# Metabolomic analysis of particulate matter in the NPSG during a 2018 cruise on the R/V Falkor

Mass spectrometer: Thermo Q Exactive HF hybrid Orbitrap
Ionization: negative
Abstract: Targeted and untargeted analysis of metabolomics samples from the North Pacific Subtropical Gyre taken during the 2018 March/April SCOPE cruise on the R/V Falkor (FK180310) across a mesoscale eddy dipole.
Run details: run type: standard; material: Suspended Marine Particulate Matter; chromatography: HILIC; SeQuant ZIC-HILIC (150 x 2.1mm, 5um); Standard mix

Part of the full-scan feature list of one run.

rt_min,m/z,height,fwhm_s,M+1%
2.99,296.977,1.9e5,14,-
2.99,124.010,1.6e5,18,-
3.00,227.358,1.4e5,11,-
3.00,275.150,1.3e5,8,-
3.00,391.198,9.1e4,7,-
3.00,219.124,7.3e4,5,-
3.02,560.876,3.5e5,21,-
3.02,138.066,2.5e5,17,-
3.02,149.059,2.2e5,17,-
3.02,90.009,1.4e5,9,-
3.03,157.015,1.2e5,27,-
3.03,125.015,1.1e5,20,-
3.03,315.146,9.3e4,14,-
3.03,363.166,8.6e4,16,-
3.03,128.034,8.2e4,6,-
3.05,61.027,2.7e5,30,-
3.05,100.039,1.5e5,32,-
3.05,107.037,1.3e5,7,-
3.05,211.058,1.2e5,14,-
3.05,150.030,1.1e5,8,-
3.06,116.933,4.9e5,17,-
3.06,123.901,2.0e5,42,-
3.06,201.113,1.4e5,17,-
3.06,181.002,1.3e5,10,-
3.06,205.072,1.1e5,23,-
3.06,214.080,9.7e4,7,-
3.06,101.034,8.7e4,7,-
3.08,133.038,1.9e5,15,-
3.08,227.355,1.8e5,47,-
3.08,213.073,1.1e5,38,-
3.09,180.957,1.1e5,12,-
3.11,154.086,8.4e4,11,-
3.12,149.065,4.9e5,24,-
3.12,100.011,1.6e5,7,-
3.14,61.017,2.8e5,6,-
3.14,562.874,1.6e5,18,-
3.15,74.024,1.7e5,10,-
3.15,137.035,1.2e5,7,-
3.15,160.062,1.1e5,13,-
3.15,374.114,1.0e5,18,-
